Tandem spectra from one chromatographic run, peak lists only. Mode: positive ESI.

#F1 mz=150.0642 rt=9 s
m/z: 77.037; 95.048; 99.006; 105.034; 106.037
Height: 18; 27; 4; 100; 6

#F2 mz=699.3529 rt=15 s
m/z: 90.976; 158.964; 220.934; 226.953; 227.958; 288.923; 337.106; 338.108; 339.113; 362.930; 386.246; 496.830; 536.821
Height: 7; 15; 3; 53; 4; 6; 100; 19; 6; 3; 3; 3; 2

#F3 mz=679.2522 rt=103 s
m/z: 337.106; 338.109; 339.113; 365.139; 366.140; 367.143
Height: 49; 14; 4; 100; 26; 5

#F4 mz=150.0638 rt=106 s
m/z: 77.038; 95.049; 105.034; 106.046
Height: 24; 16; 100; 5

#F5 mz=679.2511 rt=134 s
m/z: 337.106; 338.108; 339.111; 365.137; 366.139; 367.147
Height: 60; 9; 2; 100; 27; 4

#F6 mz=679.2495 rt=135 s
m/z: 337.107; 338.109; 365.137; 366.141; 367.147
Height: 54; 11; 100; 20; 4

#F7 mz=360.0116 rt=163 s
m/z: 105.033; 149.024; 149.060; 163.076; 164.080; 215.020
Height: 91; 55; 5; 100; 13; 7

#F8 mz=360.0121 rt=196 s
m/z: 105.034; 106.035; 149.024; 163.076; 164.081
Height: 46; 5; 49; 100; 7

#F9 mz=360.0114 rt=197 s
m/z: 105.034; 106.039; 149.023; 163.076; 164.077; 215.024
Height: 65; 7; 43; 100; 5; 8

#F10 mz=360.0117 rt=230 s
m/z: 105.033; 106.036; 149.025; 163.077; 164.080; 179.007; 197.009
Height: 69; 5; 41; 100; 11; 4; 5

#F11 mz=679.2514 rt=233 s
m/z: 149.061; 333.067; 334.069; 335.061; 337.105; 338.113; 365.137; 366.141; 367.142; 385.044
Height: 2; 6; 4; 3; 40; 10; 100; 32; 6; 3

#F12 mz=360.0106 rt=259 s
m/z: 105.033; 106.036; 149.025; 163.077; 164.080; 215.025
Height: 56; 14; 39; 100; 17; 5

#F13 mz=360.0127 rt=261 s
m/z: 105.033; 106.032; 149.024; 163.076; 164.084; 215.025
Height: 79; 5; 32; 100; 6; 6

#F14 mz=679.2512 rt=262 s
m/z: 337.105; 338.110; 339.112; 365.137; 366.140; 367.143
Height: 47; 8; 2; 100; 21; 3

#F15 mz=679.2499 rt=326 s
m/z: 337.106; 338.110; 339.112; 365.137; 366.138; 367.142
Height: 54; 8; 2; 100; 23; 4

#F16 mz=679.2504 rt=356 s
m/z: 337.105; 338.110; 365.137; 366.139; 367.144
Height: 59; 12; 100; 21; 4

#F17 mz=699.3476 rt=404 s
m/z: 149.059; 337.105; 338.107; 339.115; 407.059
Height: 5; 100; 23; 7; 15

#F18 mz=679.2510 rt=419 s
m/z: 337.106; 338.110; 365.137; 366.140; 367.146
Height: 54; 10; 100; 27; 2

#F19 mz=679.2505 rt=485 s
m/z: 337.106; 338.109; 339.110; 365.137; 366.139; 367.143
Height: 42; 9; 2; 100; 26; 4

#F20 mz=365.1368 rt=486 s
m/z: 149.022; 365.139
Height: 22; 100

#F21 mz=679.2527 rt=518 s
m/z: 337.105; 338.109; 339.113; 365.137; 366.142; 367.140
Height: 43; 8; 2; 100; 24; 2

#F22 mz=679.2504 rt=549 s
m/z: 337.106; 338.108; 365.137; 366.140; 367.144
Height: 50; 13; 100; 24; 4

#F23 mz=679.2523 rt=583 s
m/z: 337.105; 338.108; 365.075; 365.136; 366.141; 367.144
Height: 59; 10; 3; 100; 26; 3

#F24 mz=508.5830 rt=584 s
m/z: 256.302; 508.581
Height: 5; 100

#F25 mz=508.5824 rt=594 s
m/z: 426.796; 506.549; 508.583
Height: 4; 5; 100

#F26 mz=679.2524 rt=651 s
m/z: 337.106; 338.109; 365.137; 366.138; 367.151
Height: 51; 9; 100; 26; 2

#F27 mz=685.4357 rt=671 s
m/z: 685.315; 685.436
Height: 3; 100

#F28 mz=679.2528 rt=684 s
m/z: 115.968; 117.960; 243.102; 337.106; 338.112; 339.122; 365.137; 366.141; 439.201; 495.265; 496.268; 551.328; 552.334; 607.388; 663.450; 664.448
Height: 2; 3; 3; 59; 16; 2; 100; 27; 4; 11; 3; 15; 4; 17; 10; 3

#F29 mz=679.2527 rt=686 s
m/z: 337.107; 338.109; 339.116; 365.137; 366.140; 367.144; 495.267; 551.328; 607.391; 677.480
Height: 41; 11; 2; 100; 24; 4; 4; 3; 4; 3

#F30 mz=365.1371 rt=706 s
m/z: 243.099; 365.138
Height: 11; 100

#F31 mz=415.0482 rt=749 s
m/z: 105.033; 149.060; 150.064; 150.984; 168.995; 177.001; 195.009; 212.987; 220.993; 230.999; 239.002; 239.999; 257.015; 283.029; 284.032
Height: 31; 100; 9; 10; 8; 4; 5; 13; 4; 5; 17; 4; 4; 22; 5

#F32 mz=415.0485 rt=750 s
m/z: 105.033; 106.036; 149.060; 150.063; 150.983; 177.007; 195.008; 212.986; 215.024; 230.995; 239.000; 257.019; 283.026
Height: 31; 4; 100; 8; 7; 4; 5; 11; 6; 6; 14; 4; 23

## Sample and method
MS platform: maXis
Method: C18 RP-UPLC maXis Impact positive mode
Run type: blank
Tags: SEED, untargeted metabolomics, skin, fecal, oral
